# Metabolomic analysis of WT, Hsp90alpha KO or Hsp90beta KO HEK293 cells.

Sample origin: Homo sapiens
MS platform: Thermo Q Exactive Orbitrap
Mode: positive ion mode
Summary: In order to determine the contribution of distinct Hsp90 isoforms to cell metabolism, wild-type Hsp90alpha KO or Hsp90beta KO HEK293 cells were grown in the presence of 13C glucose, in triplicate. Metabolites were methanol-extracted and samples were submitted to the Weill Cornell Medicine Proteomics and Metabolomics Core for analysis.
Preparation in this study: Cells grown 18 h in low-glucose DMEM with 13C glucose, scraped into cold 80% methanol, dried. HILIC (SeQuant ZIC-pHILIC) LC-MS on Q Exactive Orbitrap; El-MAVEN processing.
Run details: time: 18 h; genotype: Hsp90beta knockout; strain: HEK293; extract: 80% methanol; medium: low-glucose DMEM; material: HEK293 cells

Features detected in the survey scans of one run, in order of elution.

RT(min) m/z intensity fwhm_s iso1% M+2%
8.77 355.042 3.1e5 12 11 -
8.77 280.049 2.3e5 22 - -
8.77 333.060 2.0e5 10 11 -
8.77 339.064 1.7e5 12 22 12
8.77 129.066 1.3e5 16 - -
8.77 582.272 1.1e5 20 28 -
8.77 514.134 9.8e4 10 - -
8.77 339.077 9.8e4 9 - -
8.77 268.060 8.5e4 17 - -
8.77 558.098 8.0e4 14 - -
8.77 287.055 6.6e4 16 - -
8.77 205.082 6.0e4 15 - -
8.77 162.014 4.2e4 12 - -
8.77 392.130 4.0e4 16 - -
8.77 406.181 3.9e4 33 - -
8.77 227.034 3.6e4 16 - -
8.77 172.097 3.4e4 58 - -
8.77 317.083 3.1e4 10 - -
8.79 389.063 1.8e5 17 17 -
8.79 156.102 1.2e5 16 - -
8.79 420.197 9.9e4 46 - -
8.79 394.181 9.2e4 12 - -
8.79 416.163 8.4e4 11 - -
8.79 600.283 8.1e4 17 24 -
8.79 524.077 5.9e4 11 - -
8.79 158.037 4.5e4 85 - -
8.79 203.223 4.1e4 34 - -
8.79 148.060 3.4e4 75 - -
8.81 264.149 6.5e4 26 - -
8.81 207.998 6.3e4 22 - -
8.81 314.238 6.1e4 20 - -
8.81 230.051 4.8e4 19 - -
8.81 228.097 4.6e4 15 - -
8.81 206.060 4.5e4 16 - -
8.81 246.028 4.1e4 14 - -
8.81 102.124 3.1e4 14 - -
8.83 225.072 2.0e5 49 - -
8.83 161.092 5.1e4 19 - -
8.83 284.143 3.2e4 11 - -
8.83 217.107 2.8e4 73 - -
8.83 207.081 2.8e4 31 - -
8.85 252.033 6.1e4 16 - -
8.85 131.081 4.1e4 87 - -
8.87 244.129 1.5e5 10 - -
8.87 134.081 1.1e5 17 - -
8.87 268.010 8.4e4 16 - -
8.87 309.037 3.5e4 15 - -
8.87 138.086 3.2e4 71 - -
8.87 144.081 2.9e4 27 - -
8.89 200.023 2.6e5 71 - -
8.89 302.031 8.2e4 26 - -
8.89 384.034 3.7e4 16 - -
8.89 249.983 3.5e4 13 - -
8.89 300.645 3.5e4 30 - -
8.89 368.056 3.4e4 11 - -
8.89 140.107 3.2e4 77 - -
8.89 350.013 3.0e4 10 - -
8.91 206.027 1.0e5 46 - -
8.91 180.978 4.3e4 47 - -
8.91 230.113 4.3e4 13 - -
8.91 308.048 3.9e4 13 - -
8.91 246.108 3.1e4 12 - -
8.94 222.005 3.7e5 51 8 -
8.94 104.992 1.5e5 79 - -
8.96 118.123 4.8e4 53 - -
8.96 152.038 4.1e4 13 - -
8.98 298.045 7.5e4 14 - -
9.00 247.079 1.8e5 14 9 -
9.00 203.102 1.3e5 13 11 -
9.00 282.068 4.7e4 13 - -
9.00 126.066 3.7e4 77 - -
9.00 293.063 3.5e4 19 - -
9.00 279.000 3.2e4 12 - -
9.00 235.092 2.9e4 12 - -
9.02 277.089 3.4e5 14 10 -
9.02 232.118 2.4e5 18 13 -
9.02 197.089 1.9e5 13 11 -
9.02 203.015 1.5e5 14 - -
9.02 106.086 7.4e4 19 - -
9.02 272.134 5.0e4 13 - -
9.02 276.081 4.8e4 19 - -
9.02 219.071 3.6e4 13 - -
9.02 100.039 3.4e4 40 - -
9.02 255.107 3.3e4 10 - -
9.02 300.992 2.7e4 14 - -
9.04 205.068 2.4e5 17 7 -
9.04 211.088 2.0e5 14 - -
9.04 281.113 4.6e4 16 - -
9.07 186.112 5.6e4 34 - -
9.07 287.074 5.3e4 16 - -
9.07 271.096 4.3e4 13 - -
9.09 147.076 1.3e5 16 - -
9.09 265.077 4.8e4 16 - -
9.09 117.066 4.5e4 21 - -
9.09 378.132 3.4e4 16 - -
9.11 197.058 8.3e4 20 - -
9.11 281.054 8.1e4 16 - -
9.11 194.048 5.4e4 21 - -
9.11 303.036 3.4e4 18 - -
9.13 248.124 5.1e4 16 - -
9.13 194.102 4.5e4 16 - -
9.15 179.994 4.7e4 41 - -
9.17 238.074 3.5e4 14 - -
9.17 144.927 2.8e4 30 - -
9.17 380.166 2.8e4 14 - -
9.20 262.981 1.1e5 36 - -
9.20 247.004 6.7e4 37 - -
9.20 207.097 5.3e4 13 - -
9.20 110.060 4.7e4 144 - -
9.22 407.110 2.8e5 16 19 8
9.22 390.145 2.4e5 16 22 -
9.22 429.092 1.1e5 13 18 -
9.22 412.127 6.6e4 14 26 -
9.22 388.138 6.3e4 17 - -
9.22 225.029 3.7e4 39 - -
9.22 168.123 3.6e4 51 - -
9.22 148.993 3.4e4 35 - -
9.22 434.109 3.4e4 14 - -
9.24 389.142 4.4e4 14 - -
9.24 120.056 4.1e4 58 - -
9.26 128.953 2.8e5 35 - -
9.26 260.171 4.9e4 17 - -
9.26 102.131 3.3e4 34 - -
9.28 177.087 1.4e5 13 - -
9.28 146.019 5.2e4 50 - -
9.28 159.076 4.8e4 19 - -
9.30 286.053 7.3e4 14 - -
9.30 371.113 4.0e4 16 - -
9.33 247.140 1.5e5 13 12 -
9.33 286.003 6.7e4 12 - -
9.33 247.129 5.9e4 21 - -
9.33 270.025 5.4e4 13 - -
9.33 401.214 4.0e4 18 - -
9.33 353.081 3.2e4 8 - -
9.33 294.994 2.8e4 14 - -
9.33 368.006 2.7e4 13 - -
9.35 149.027 2.7e5 13 7 -
9.35 183.043 1.4e5 13 - -
9.35 204.009 9.8e4 12 - -
9.35 245.026 9.0e4 13 - -
9.35 375.063 5.6e4 10 - -
9.35 225.991 4.6e4 15 - -
9.35 243.109 4.5e4 14 - -
9.35 206.102 4.4e4 13 - -
9.35 167.053 4.3e4 10 - -
9.35 397.045 4.2e4 8 - -
9.35 369.046 4.0e4 10 - -
9.35 74.024 3.6e4 10 - -
9.35 391.027 3.5e4 9 - -
9.35 250.009 3.3e4 13 - -
9.35 162.076 3.0e4 46 - -
9.35 102.131 2.8e4 13 - -
9.37 261.144 7.7e4 21 - -
9.37 116.143 4.9e4 91 - -
9.37 227.007 4.4e4 13 - -
9.37 256.090 3.9e4 12 - -
9.37 267.975 2.9e4 13 - -
9.37 254.080 2.7e4 12 - -
9.39 148.097 1.5e5 17 - -
9.39 229.118 1.3e5 53 12 -
9.39 234.108 6.3e4 13 - -
9.39 252.144 3.5e4 60 - -
9.39 390.083 3.1e4 9 - -
9.41 290.159 6.3e4 14 - -
9.41 350.154 5.6e4 11 - -
9.41 164.930 4.4e4 34 - -
9.43 269.081 1.0e5 11 - -
9.43 80.948 5.3e4 39 - -
9.43 307.040 4.0e4 9 - -
9.43 291.062 3.9e4 9 - -
9.43 113.034 3.2e4 9 - -
9.43 344.134 2.7e4 9 - -
9.45 326.085 1.1e5 11 - -
9.45 285.058 9.6e4 11 - -
9.45 114.055 7.3e4 23 - -
9.45 147.022 5.8e4 13 - -
9.45 279.038 5.0e4 10 - -
9.45 97.040 4.6e4 146 - -
9.45 111.092 4.6e4 53 - -
9.45 308.091 4.0e4 53 - -
9.45 320.065 3.9e4 11 - -
9.45 263.061 3.8e4 9 - -
9.45 168.065 2.9e4 50 - -
9.45 113.107 2.9e4 57 - -
9.47 375.198 6.8e4 13 - -
9.47 341.086 5.6e4 6 - -
9.47 410.176 4.8e4 9 - -
9.47 176.029 4.5e4 7 - -
9.47 365.069 4.2e4 5 - -
9.47 786.163 4.1e4 10 - -
9.47 467.119 3.4e4 5 - -
9.47 329.159 2.8e4 16 - -
9.50 198.089 1.1e5 13 - -
9.50 362.094 5.3e4 5 - -
9.50 338.050 5.2e4 6 - -
9.50 214.067 4.6e4 7 - -
9.50 155.056 4.1e4 5 - -
9.50 89.115 3.2e4 45 - -
9.52 296.066 1.8e5 10 - -
9.52 283.102 1.2e5 10 - -
